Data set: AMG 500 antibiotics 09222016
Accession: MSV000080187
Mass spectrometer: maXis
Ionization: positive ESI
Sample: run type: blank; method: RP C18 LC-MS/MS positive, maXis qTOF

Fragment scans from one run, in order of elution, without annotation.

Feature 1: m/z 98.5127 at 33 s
1. m/z=75.028 | abundance=23
2. m/z=75.041 | abundance=85
3. m/z=87.005 | abundance=866
4. m/z=90.948 | abundance=56
5. m/z=95.983 | abundance=45
6. m/z=96.010 | abundance=1000
7. m/z=97.011 | abundance=60

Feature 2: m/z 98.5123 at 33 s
1. m/z=80.974 | abundance=100
2. m/z=87.007 | abundance=516
3. m/z=89.948 | abundance=93
4. m/z=92.949 | abundance=74
5. m/z=96.010 | abundance=1000
6. m/z=97.012 | abundance=130

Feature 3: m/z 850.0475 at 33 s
1. m/z=182.973 | abundance=28
2. m/z=245.937 | abundance=105
3. m/z=246.926 | abundance=29
4. m/z=299.930 | abundance=65
5. m/z=320.918 | abundance=28
6. m/z=359.952 | abundance=27
7. m/z=543.962 | abundance=42
8. m/z=563.972 | abundance=40
9. m/z=655.973 | abundance=32
10. m/z=675.971 | abundance=89
11. m/z=693.995 | abundance=37
12. m/z=808.001 | abundance=1000
13. m/z=809.008 | abundance=145
14. m/z=850.049 | abundance=105

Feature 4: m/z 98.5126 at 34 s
1. m/z=74.952 | abundance=93
2. m/z=87.005 | abundance=444
3. m/z=89.950 | abundance=84
4. m/z=90.948 | abundance=77
5. m/z=94.013 | abundance=65
6. m/z=95.011 | abundance=100
7. m/z=96.010 | abundance=1000
8. m/z=97.009 | abundance=88

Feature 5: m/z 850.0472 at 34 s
1. m/z=173.999 | abundance=25
2. m/z=243.942 | abundance=67
3. m/z=245.937 | abundance=171
4. m/z=246.921 | abundance=50
5. m/z=248.916 | abundance=28
6. m/z=317.936 | abundance=27
7. m/z=319.932 | abundance=30
8. m/z=543.963 | abundance=40
9. m/z=563.972 | abundance=47
10. m/z=675.982 | abundance=126
11. m/z=693.986 | abundance=41
12. m/z=807.999 | abundance=1000
13. m/z=809.000 | abundance=161
14. m/z=850.053 | abundance=112

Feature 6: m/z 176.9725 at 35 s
1. m/z=106.992 | abundance=368
2. m/z=114.970 | abundance=165
3. m/z=125.004 | abundance=357
4. m/z=125.959 | abundance=292
5. m/z=128.955 | abundance=203
6. m/z=132.006 | abundance=168
7. m/z=135.945 | abundance=168
8. m/z=142.094 | abundance=203
9. m/z=146.964 | abundance=759
10. m/z=149.009 | abundance=189
11. m/z=153.956 | abundance=416
12. m/z=158.002 | abundance=299
13. m/z=158.963 | abundance=447
14. m/z=167.023 | abundance=1000

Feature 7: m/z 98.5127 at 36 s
1. m/z=77.999 | abundance=170
2. m/z=88.025 | abundance=217
3. m/z=93.084 | abundance=52
4. m/z=96.009 | abundance=1000

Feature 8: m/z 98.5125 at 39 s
1. m/z=78.002 | abundance=172
2. m/z=83.084 | abundance=83
3. m/z=86.005 | abundance=117
4. m/z=87.004 | abundance=1000
5. m/z=90.947 | abundance=106
6. m/z=91.071 | abundance=119
7. m/z=96.010 | abundance=861

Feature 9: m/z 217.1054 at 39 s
1. m/z=87.048 | abundance=17
2. m/z=128.944 | abundance=21
3. m/z=133.022 | abundance=19
4. m/z=140.072 | abundance=17
5. m/z=147.063 | abundance=18
6. m/z=148.988 | abundance=29
7. m/z=157.031 | abundance=24
8. m/z=163.113 | abundance=17
9. m/z=172.939 | abundance=17
10. m/z=173.086 | abundance=33
11. m/z=182.908 | abundance=15
12. m/z=193.039 | abundance=19
13. m/z=195.024 | abundance=15
14. m/z=217.105 | abundance=1000

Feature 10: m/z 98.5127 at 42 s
1. m/z=78.000 | abundance=89
2. m/z=87.004 | abundance=368
3. m/z=88.024 | abundance=122
4. m/z=96.010 | abundance=1000

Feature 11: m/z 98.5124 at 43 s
1. m/z=86.938 | abundance=117
2. m/z=87.005 | abundance=1000
3. m/z=87.109 | abundance=93
4. m/z=88.022 | abundance=161
5. m/z=88.888 | abundance=51
6. m/z=90.952 | abundance=93
7. m/z=94.105 | abundance=31
8. m/z=96.010 | abundance=674

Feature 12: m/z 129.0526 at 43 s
1. m/z=97.991 | abundance=138
2. m/z=99.080 | abundance=120
3. m/z=114.006 | abundance=204
4. m/z=114.970 | abundance=124
5. m/z=118.969 | abundance=147
6. m/z=120.973 | abundance=151
7. m/z=129.053 | abundance=1000

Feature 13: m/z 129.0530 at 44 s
1. m/z=81.072 | abundance=160
2. m/z=82.064 | abundance=129
3. m/z=83.047 | abundance=164
4. m/z=83.087 | abundance=138
5. m/z=87.043 | abundance=138
6. m/z=91.024 | abundance=213
7. m/z=97.009 | abundance=324
8. m/z=104.030 | abundance=156
9. m/z=104.973 | abundance=200
10. m/z=114.028 | abundance=160
11. m/z=114.978 | abundance=120
12. m/z=117.975 | abundance=102
13. m/z=129.053 | abundance=1000

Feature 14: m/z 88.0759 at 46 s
1. m/z=87.010 | abundance=67
2. m/z=87.046 | abundance=53
3. m/z=87.092 | abundance=57
4. m/z=88.075 | abundance=1000
5. m/z=88.112 | abundance=68

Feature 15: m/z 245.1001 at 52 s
1. m/z=96.088 | abundance=74
2. m/z=146.960 | abundance=94
3. m/z=151.004 | abundance=94
4. m/z=153.117 | abundance=139
5. m/z=169.024 | abundance=94
6. m/z=174.143 | abundance=82
7. m/z=174.933 | abundance=97
8. m/z=189.056 | abundance=79
9. m/z=191.015 | abundance=72
10. m/z=193.995 | abundance=72
11. m/z=209.985 | abundance=89
12. m/z=223.979 | abundance=134
13. m/z=227.103 | abundance=124
14. m/z=245.101 | abundance=1000

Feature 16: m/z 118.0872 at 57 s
1. m/z=91.057 | abundance=144
2. m/z=96.994 | abundance=59
3. m/z=97.006 | abundance=82
4. m/z=114.026 | abundance=144
5. m/z=118.086 | abundance=1000

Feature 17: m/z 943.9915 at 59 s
1. m/z=195.136 | abundance=39
2. m/z=241.010 | abundance=32
3. m/z=497.774 | abundance=56
4. m/z=534.814 | abundance=28
5. m/z=539.085 | abundance=34
6. m/z=539.526 | abundance=41
7. m/z=592.817 | abundance=30
8. m/z=610.753 | abundance=39
9. m/z=640.855 | abundance=39
10. m/z=655.708 | abundance=45
11. m/z=675.771 | abundance=33
12. m/z=748.567 | abundance=46
13. m/z=901.113 | abundance=46
14. m/z=943.993 | abundance=1000

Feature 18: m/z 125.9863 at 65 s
1. m/z=83.973 | abundance=79
2. m/z=84.960 | abundance=1000
3. m/z=85.071 | abundance=45
4. m/z=85.964 | abundance=55
5. m/z=102.960 | abundance=61
6. m/z=109.100 | abundance=97
7. m/z=114.971 | abundance=68
8. m/z=119.040 | abundance=87
9. m/z=120.982 | abundance=203
10. m/z=124.010 | abundance=113

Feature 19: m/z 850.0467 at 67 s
1. m/z=212.914 | abundance=32
2. m/z=245.938 | abundance=48
3. m/z=246.925 | abundance=46
4. m/z=248.916 | abundance=39
5. m/z=299.929 | abundance=52
6. m/z=543.962 | abundance=44
7. m/z=563.971 | abundance=35
8. m/z=655.969 | abundance=47
9. m/z=675.977 | abundance=83
10. m/z=694.004 | abundance=28
11. m/z=808.000 | abundance=1000
12. m/z=809.008 | abundance=176
13. m/z=810.014 | abundance=58
14. m/z=850.039 | abundance=119

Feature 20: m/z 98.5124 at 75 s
1. m/z=81.037 | abundance=195
2. m/z=83.087 | abundance=208
3. m/z=87.004 | abundance=55
4. m/z=96.010 | abundance=1000

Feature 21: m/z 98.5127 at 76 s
1. m/z=83.023 | abundance=114
2. m/z=87.004 | abundance=297
3. m/z=90.948 | abundance=98
4. m/z=95.993 | abundance=177
5. m/z=96.010 | abundance=1000

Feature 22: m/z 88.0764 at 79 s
1. m/z=77.998 | abundance=106
2. m/z=88.076 | abundance=1000

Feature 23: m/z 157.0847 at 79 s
1. m/z=97.009 | abundance=200
2. m/z=106.992 | abundance=507
3. m/z=108.912 | abundance=48
4. m/z=125.003 | abundance=1000
5. m/z=125.963 | abundance=91
6. m/z=126.957 | abundance=51
7. m/z=131.982 | abundance=112
8. m/z=143.014 | abundance=51
9. m/z=146.964 | abundance=101
10. m/z=148.022 | abundance=85
11. m/z=151.960 | abundance=72
12. m/z=152.996 | abundance=203
13. m/z=153.954 | abundance=53
14. m/z=157.085 | abundance=533

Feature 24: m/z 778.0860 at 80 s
1. m/z=155.985 | abundance=113
2. m/z=172.981 | abundance=98
3. m/z=243.943 | abundance=288
4. m/z=246.936 | abundance=120
5. m/z=429.951 | abundance=177
6. m/z=469.972 | abundance=117
7. m/z=541.971 | abundance=204
8. m/z=561.974 | abundance=137
9. m/z=579.980 | abundance=204
10. m/z=693.991 | abundance=1000
11. m/z=694.987 | abundance=370
12. m/z=736.035 | abundance=756
13. m/z=737.040 | abundance=208
14. m/z=778.088 | abundance=202

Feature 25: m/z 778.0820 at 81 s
1. m/z=167.044 | abundance=80
2. m/z=201.970 | abundance=202
3. m/z=243.941 | abundance=82
4. m/z=246.921 | abundance=90
5. m/z=318.922 | abundance=82
6. m/z=449.960 | abundance=92
7. m/z=541.972 | abundance=96
8. m/z=561.967 | abundance=152
9. m/z=562.987 | abundance=78
10. m/z=579.990 | abundance=102
11. m/z=693.996 | abundance=1000
12. m/z=736.037 | abundance=750
13. m/z=737.053 | abundance=108
14. m/z=778.085 | abundance=140

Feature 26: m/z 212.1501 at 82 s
1. m/z=84.048 | abundance=211
2. m/z=95.089 | abundance=193
3. m/z=102.971 | abundance=232
4. m/z=105.037 | abundance=189
5. m/z=109.063 | abundance=145
6. m/z=109.102 | abundance=145
7. m/z=133.092 | abundance=145
8. m/z=143.996 | abundance=346
9. m/z=149.084 | abundance=162
10. m/z=149.095 | abundance=215
11. m/z=174.981 | abundance=193
12. m/z=182.947 | abundance=211
13. m/z=193.078 | abundance=140
14. m/z=195.127 | abundance=1000

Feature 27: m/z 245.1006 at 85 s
1. m/z=83.010 | abundance=120
2. m/z=126.055 | abundance=223
3. m/z=159.015 | abundance=185
4. m/z=160.969 | abundance=172
5. m/z=161.040 | abundance=206
6. m/z=166.966 | abundance=137
7. m/z=167.023 | abundance=133
8. m/z=198.992 | abundance=124
9. m/z=201.999 | abundance=150
10. m/z=217.945 | abundance=146
11. m/z=221.983 | abundance=163
12. m/z=223.028 | abundance=146
13. m/z=226.215 | abundance=155
14. m/z=245.100 | abundance=1000

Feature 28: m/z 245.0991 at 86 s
1. m/z=107.087 | abundance=146
2. m/z=126.925 | abundance=162
3. m/z=130.069 | abundance=142
4. m/z=131.002 | abundance=162
5. m/z=133.101 | abundance=125
6. m/z=137.097 | abundance=125
7. m/z=149.007 | abundance=137
8. m/z=174.006 | abundance=179
9. m/z=201.146 | abundance=162
10. m/z=214.941 | abundance=183
11. m/z=215.900 | abundance=154
12. m/z=227.154 | abundance=204
13. m/z=232.939 | abundance=137
14. m/z=245.100 | abundance=1000

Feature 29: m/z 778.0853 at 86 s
1. m/z=83.022 | abundance=52
2. m/z=183.954 | abundance=63
3. m/z=235.982 | abundance=69
4. m/z=243.940 | abundance=94
5. m/z=244.932 | abundance=67
6. m/z=317.943 | abundance=90
7. m/z=449.960 | abundance=102
8. m/z=469.968 | abundance=53
9. m/z=561.974 | abundance=65
10. m/z=579.985 | abundance=49
11. m/z=693.992 | abundance=1000
12. m/z=694.993 | abundance=97
13. m/z=736.037 | abundance=180
14. m/z=737.042 | abundance=53

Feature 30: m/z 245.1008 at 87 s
1. m/z=81.069 | abundance=115
2. m/z=121.099 | abundance=79
3. m/z=133.969 | abundance=62
4. m/z=149.009 | abundance=62
5. m/z=154.938 | abundance=104
6. m/z=162.901 | abundance=68
7. m/z=162.976 | abundance=104
8. m/z=170.924 | abundance=121
9. m/z=179.975 | abundance=85
10. m/z=184.162 | abundance=73
11. m/z=198.136 | abundance=115
12. m/z=207.140 | abundance=141
13. m/z=209.059 | abundance=82
14. m/z=245.100 | abundance=1000

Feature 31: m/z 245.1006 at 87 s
1. m/z=96.998 | abundance=41
2. m/z=129.044 | abundance=50
3. m/z=156.053 | abundance=40
4. m/z=167.021 | abundance=42
5. m/z=189.132 | abundance=51
6. m/z=203.972 | abundance=37
7. m/z=204.031 | abundance=45
8. m/z=207.141 | abundance=39
9. m/z=210.147 | abundance=46
10. m/z=214.939 | abundance=45
11. m/z=225.124 | abundance=41
12. m/z=240.029 | abundance=56
13. m/z=243.234 | abundance=41
14. m/z=245.100 | abundance=1000

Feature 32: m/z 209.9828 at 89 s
1. m/z=79.058 | abundance=246
2. m/z=83.087 | abundance=443
3. m/z=89.060 | abundance=335
4. m/z=134.016 | abundance=291
5. m/z=135.022 | abundance=222
6. m/z=154.005 | abundance=182
7. m/z=161.017 | abundance=222
8. m/z=163.013 | abundance=276
9. m/z=175.097 | abundance=1000
10. m/z=176.102 | abundance=202
11. m/z=181.027 | abundance=232
12. m/z=182.923 | abundance=207
13. m/z=192.097 | abundance=227
14. m/z=209.983 | abundance=325

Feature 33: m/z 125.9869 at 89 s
1. m/z=83.974 | abundance=50
2. m/z=84.959 | abundance=1000
3. m/z=102.970 | abundance=459
4. m/z=109.077 | abundance=156
5. m/z=112.952 | abundance=138
6. m/z=116.970 | abundance=142
7. m/z=120.042 | abundance=202
8. m/z=120.980 | abundance=156

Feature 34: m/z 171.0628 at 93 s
1. m/z=81.044 | abundance=62
2. m/z=89.943 | abundance=62
3. m/z=95.052 | abundance=73
4. m/z=102.976 | abundance=62
5. m/z=112.955 | abundance=60
6. m/z=117.981 | abundance=64
7. m/z=130.009 | abundance=60
8. m/z=130.968 | abundance=60
9. m/z=143.976 | abundance=106
10. m/z=148.024 | abundance=64
11. m/z=148.975 | abundance=228
12. m/z=155.106 | abundance=66
13. m/z=162.006 | abundance=82
14. m/z=171.065 | abundance=1000

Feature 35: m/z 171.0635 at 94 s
1. m/z=107.946 | abundance=74
2. m/z=117.961 | abundance=131
3. m/z=125.962 | abundance=170
4. m/z=128.945 | abundance=90
5. m/z=130.012 | abundance=137
6. m/z=130.969 | abundance=173
7. m/z=140.052 | abundance=107
8. m/z=143.977 | abundance=88
9. m/z=146.966 | abundance=77
10. m/z=148.019 | abundance=293
11. m/z=148.979 | abundance=529
12. m/z=150.012 | abundance=126
13. m/z=154.100 | abundance=137
14. m/z=171.064 | abundance=1000

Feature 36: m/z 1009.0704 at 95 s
1. m/z=88.076 | abundance=1000
2. m/z=88.112 | abundance=49
3. m/z=89.080 | abundance=74
4. m/z=249.922 | abundance=49
5. m/z=357.227 | abundance=44
6. m/z=484.948 | abundance=43
7. m/z=635.586 | abundance=44
8. m/z=789.997 | abundance=66
9. m/z=922.010 | abundance=339
10. m/z=923.003 | abundance=103
11. m/z=924.042 | abundance=49
12. m/z=944.978 | abundance=51
13. m/z=1005.943 | abundance=59
14. m/z=1006.964 | abundance=74

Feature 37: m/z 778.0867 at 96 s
1. m/z=174.890 | abundance=91
2. m/z=175.989 | abundance=122
3. m/z=182.968 | abundance=102
4. m/z=243.936 | abundance=167
5. m/z=248.916 | abundance=64
6. m/z=317.929 | abundance=64
7. m/z=429.946 | abundance=147
8. m/z=449.966 | abundance=190
9. m/z=541.973 | abundance=109
10. m/z=633.770 | abundance=83
11. m/z=693.997 | abundance=1000
12. m/z=694.986 | abundance=181
13. m/z=695.989 | abundance=88
14. m/z=736.040 | abundance=565

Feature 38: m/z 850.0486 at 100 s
1. m/z=243.941 | abundance=45
2. m/z=245.939 | abundance=112
3. m/z=246.920 | abundance=64
4. m/z=299.931 | abundance=28
5. m/z=339.943 | abundance=22
6. m/z=543.960 | abundance=57
7. m/z=563.966 | abundance=40
8. m/z=655.974 | abundance=23
9. m/z=675.976 | abundance=77
10. m/z=695.996 | abundance=25
11. m/z=808.002 | abundance=1000
12. m/z=809.003 | abundance=155
13. m/z=810.003 | abundance=31
14. m/z=850.048 | abundance=99

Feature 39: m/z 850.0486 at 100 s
1. m/z=212.915 | abundance=21
2. m/z=245.939 | abundance=53
3. m/z=246.921 | abundance=42
4. m/z=451.949 | abundance=25
5. m/z=543.963 | abundance=35
6. m/z=655.976 | abundance=27
7. m/z=675.982 | abundance=65
8. m/z=807.877 | abundance=21
9. m/z=808.001 | abundance=1000
10. m/z=809.000 | abundance=155
11. m/z=850.052 | abundance=120

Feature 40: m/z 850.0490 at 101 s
1. m/z=185.949 | abundance=23
2. m/z=243.941 | abundance=29
3. m/z=245.937 | abundance=113
4. m/z=246.923 | abundance=24
5. m/z=299.931 | abundance=34
6. m/z=543.966 | abundance=25
7. m/z=563.968 | abundance=40
8. m/z=655.970 | abundance=25
9. m/z=675.976 | abundance=123
10. m/z=693.994 | abundance=43
11. m/z=808.002 | abundance=1000
12. m/z=809.002 | abundance=147
13. m/z=810.011 | abundance=23
14. m/z=850.045 | abundance=118

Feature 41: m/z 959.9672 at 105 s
1. m/z=189.943 | abundance=63
2. m/z=198.972 | abundance=47
3. m/z=229.925 | abundance=47
4. m/z=236.967 | abundance=52
5. m/z=247.929 | abundance=219
6. m/z=480.906 | abundance=50
7. m/z=514.216 | abundance=46
8. m/z=534.621 | abundance=46
9. m/z=565.866 | abundance=46
10. m/z=581.557 | abundance=64
11. m/z=644.953 | abundance=53
12. m/z=720.212 | abundance=52
13. m/z=808.728 | abundance=49
14. m/z=957.990 | abundance=1000

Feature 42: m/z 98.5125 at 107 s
1. m/z=79.020 | abundance=52
2. m/z=86.008 | abundance=71
3. m/z=87.005 | abundance=468
4. m/z=88.005 | abundance=70
5. m/z=88.028 | abundance=70
6. m/z=90.947 | abundance=70
7. m/z=93.023 | abundance=87
8. m/z=96.009 | abundance=1000
9. m/z=97.008 | abundance=61

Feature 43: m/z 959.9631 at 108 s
1. m/z=247.930 | abundance=129
2. m/z=268.928 | abundance=61
3. m/z=335.907 | abundance=90
4. m/z=355.917 | abundance=69
5. m/z=397.214 | abundance=80
6. m/z=453.947 | abundance=72
7. m/z=508.949 | abundance=76
8. m/z=579.936 | abundance=69
9. m/z=602.965 | abundance=61
10. m/z=607.989 | abundance=66
11. m/z=678.172 | abundance=60
12. m/z=782.143 | abundance=63
13. m/z=789.983 | abundance=60
14. m/z=957.988 | abundance=1000

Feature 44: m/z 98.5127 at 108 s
1. m/z=87.003 | abundance=395
2. m/z=95.012 | abundance=123
3. m/z=96.010 | abundance=1000

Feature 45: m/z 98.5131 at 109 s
1. m/z=77.998 | abundance=91
2. m/z=80.083 | abundance=107
3. m/z=86.008 | abundance=205
4. m/z=87.004 | abundance=678
5. m/z=88.010 | abundance=101
6. m/z=92.900 | abundance=29
7. m/z=95.013 | abundance=107
8. m/z=96.009 | abundance=1000
9. m/z=97.012 | abundance=286

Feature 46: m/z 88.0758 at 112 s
1. m/z=87.003 | abundance=136
2. m/z=88.076 | abundance=1000
3. m/z=88.113 | abundance=131
4. m/z=88.168 | abundance=40

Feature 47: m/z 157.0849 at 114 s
1. m/z=78.996 | abundance=83
2. m/z=89.981 | abundance=87
3. m/z=90.947 | abundance=87
4. m/z=97.967 | abundance=62
5. m/z=109.981 | abundance=62
6. m/z=110.104 | abundance=103
7. m/z=116.973 | abundance=110
8. m/z=125.002 | abundance=1000
9. m/z=134.958 | abundance=83
10. m/z=135.943 | abundance=62
11. m/z=137.988 | abundance=99
12. m/z=139.076 | abundance=122
13. m/z=153.955 | abundance=94
14. m/z=157.085 | abundance=64

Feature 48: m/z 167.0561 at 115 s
1. m/z=80.944 | abundance=58
2. m/z=84.962 | abundance=1000
3. m/z=85.965 | abundance=79
4. m/z=93.070 | abundance=89
5. m/z=97.989 | abundance=100
6. m/z=118.970 | abundance=96
7. m/z=126.991 | abundance=72
8. m/z=140.948 | abundance=51
9. m/z=142.979 | abundance=115
10. m/z=143.999 | abundance=79
11. m/z=144.965 | abundance=58
12. m/z=149.085 | abundance=58
13. m/z=151.094 | abundance=63
14. m/z=162.006 | abundance=82

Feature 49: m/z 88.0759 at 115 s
1. m/z=87.953 | abundance=87
2. m/z=88.075 | abundance=1000
3. m/z=88.113 | abundance=228

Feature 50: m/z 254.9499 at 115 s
1. m/z=87.045 | abundance=172
2. m/z=114.970 | abundance=206
3. m/z=133.084 | abundance=307
4. m/z=162.984 | abundance=168
5. m/z=163.073 | abundance=181
6. m/z=169.936 | abundance=231
7. m/z=187.005 | abundance=219
8. m/z=195.912 | abundance=210
9. m/z=203.942 | abundance=240
10. m/z=213.918 | abundance=504
11. m/z=214.918 | abundance=240
12. m/z=229.031 | abundance=185
13. m/z=231.937 | abundance=206
14. m/z=239.148 | abundance=1000

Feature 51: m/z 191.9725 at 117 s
1. m/z=90.947 | abundance=97
2. m/z=116.964 | abundance=148
3. m/z=118.981 | abundance=95
4. m/z=133.967 | abundance=92
5. m/z=135.046 | abundance=150
6. m/z=150.966 | abundance=117
7. m/z=151.975 | abundance=184
8. m/z=159.956 | abundance=114
9. m/z=162.971 | abundance=148
10. m/z=163.973 | abundance=95
11. m/z=164.984 | abundance=1000
12. m/z=166.040 | abundance=117
13. m/z=168.969 | abundance=106
14. m/z=191.970 | abundance=100

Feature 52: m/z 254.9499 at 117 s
1. m/z=118.045 | abundance=194
2. m/z=133.087 | abundance=230
3. m/z=138.963 | abundance=153
4. m/z=141.956 | abundance=161
5. m/z=145.104 | abundance=181
6. m/z=149.021 | abundance=185
7. m/z=163.068 | abundance=149
8. m/z=203.939 | abundance=444
9. m/z=205.945 | abundance=242
10. m/z=213.922 | abundance=306
11. m/z=231.928 | abundance=314
12. m/z=232.941 | abundance=190
13. m/z=239.149 | abundance=1000
14. m/z=252.959 | abundance=153

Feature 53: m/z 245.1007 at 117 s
1. m/z=83.086 | abundance=77
2. m/z=103.074 | abundance=75
3. m/z=109.100 | abundance=113
4. m/z=115.037 | abundance=91
5. m/z=129.055 | abundance=108
6. m/z=130.940 | abundance=75
7. m/z=149.008 | abundance=66
8. m/z=192.024 | abundance=83
9. m/z=196.120 | abundance=80
10. m/z=198.204 | abundance=88
11. m/z=205.939 | abundance=86
12. m/z=217.094 | abundance=108
13. m/z=219.154 | abundance=91
14. m/z=245.098 | abundance=1000

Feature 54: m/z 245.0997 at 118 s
1. m/z=85.053 | abundance=99
2. m/z=113.064 | abundance=99
3. m/z=132.020 | abundance=99
4. m/z=149.102 | abundance=89
5. m/z=151.016 | abundance=99
6. m/z=161.131 | abundance=113
7. m/z=163.982 | abundance=91
8. m/z=173.010 | abundance=91
9. m/z=187.919 | abundance=99
10. m/z=188.925 | abundance=99
11. m/z=210.009 | abundance=121
12. m/z=223.034 | abundance=105
13. m/z=230.013 | abundance=107
14. m/z=245.101 | abundance=1000

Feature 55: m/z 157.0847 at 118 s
1. m/z=74.936 | abundance=66
2. m/z=106.993 | abundance=533
3. m/z=114.972 | abundance=56
4. m/z=115.953 | abundance=61
5. m/z=116.949 | abundance=68
6. m/z=121.063 | abundance=106
7. m/z=125.001 | abundance=1000
8. m/z=128.950 | abundance=122
9. m/z=134.989 | abundance=75
10. m/z=143.013 | abundance=178
11. m/z=146.962 | abundance=293
12. m/z=151.963 | abundance=211
13. m/z=153.957 | abundance=66
14. m/z=157.085 | abundance=401

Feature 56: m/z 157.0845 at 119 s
1. m/z=106.991 | abundance=546
2. m/z=111.971 | abundance=98
3. m/z=125.002 | abundance=1000
4. m/z=126.954 | abundance=110
5. m/z=133.942 | abundance=86
6. m/z=133.977 | abundance=123
7. m/z=135.944 | abundance=126
8. m/z=136.978 | abundance=132
9. m/z=141.959 | abundance=138
10. m/z=142.986 | abundance=199
11. m/z=143.011 | abundance=104
12. m/z=146.965 | abundance=123
13. m/z=147.049 | abundance=156
14. m/z=157.086 | abundance=187

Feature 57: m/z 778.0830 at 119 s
1. m/z=185.950 | abundance=51
2. m/z=243.941 | abundance=252
3. m/z=246.920 | abundance=87
4. m/z=254.951 | abundance=51
5. m/z=264.933 | abundance=69
6. m/z=317.945 | abundance=63
7. m/z=469.977 | abundance=73
8. m/z=543.348 | abundance=68
9. m/z=561.970 | abundance=150
10. m/z=583.001 | abundance=56
11. m/z=693.992 | abundance=1000
12. m/z=695.002 | abundance=114
13. m/z=736.038 | abundance=536
14. m/z=736.238 | abundance=65

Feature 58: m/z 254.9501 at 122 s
1. m/z=87.045 | abundance=343
2. m/z=123.074 | abundance=233
3. m/z=131.069 | abundance=182
4. m/z=133.090 | abundance=259
5. m/z=169.931 | abundance=292
6. m/z=201.924 | abundance=263
7. m/z=203.938 | abundance=356
8. m/z=213.926 | abundance=1000
9. m/z=219.125 | abundance=275
10. m/z=231.935 | abundance=954
11. m/z=234.978 | abundance=212
12. m/z=239.155 | abundance=788
13. m/z=240.156 | abundance=182
14. m/z=251.113 | abundance=220

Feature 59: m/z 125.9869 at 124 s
1. m/z=78.997 | abundance=89
2. m/z=81.001 | abundance=75
3. m/z=84.959 | abundance=1000
4. m/z=99.006 | abundance=99
5. m/z=102.971 | abundance=158
6. m/z=112.031 | abundance=123
7. m/z=116.971 | abundance=83
8. m/z=120.971 | abundance=56

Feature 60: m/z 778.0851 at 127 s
1. m/z=243.944 | abundance=189
2. m/z=317.935 | abundance=58
3. m/z=361.169 | abundance=66
4. m/z=406.706 | abundance=58
5. m/z=427.948 | abundance=65
6. m/z=449.956 | abundance=71
7. m/z=469.965 | abundance=85
8. m/z=541.957 | abundance=77
9. m/z=561.969 | abundance=111
10. m/z=693.991 | abundance=1000
11. m/z=694.988 | abundance=226
12. m/z=736.039 | abundance=517
13. m/z=737.038 | abundance=114
14. m/z=778.080 | abundance=62
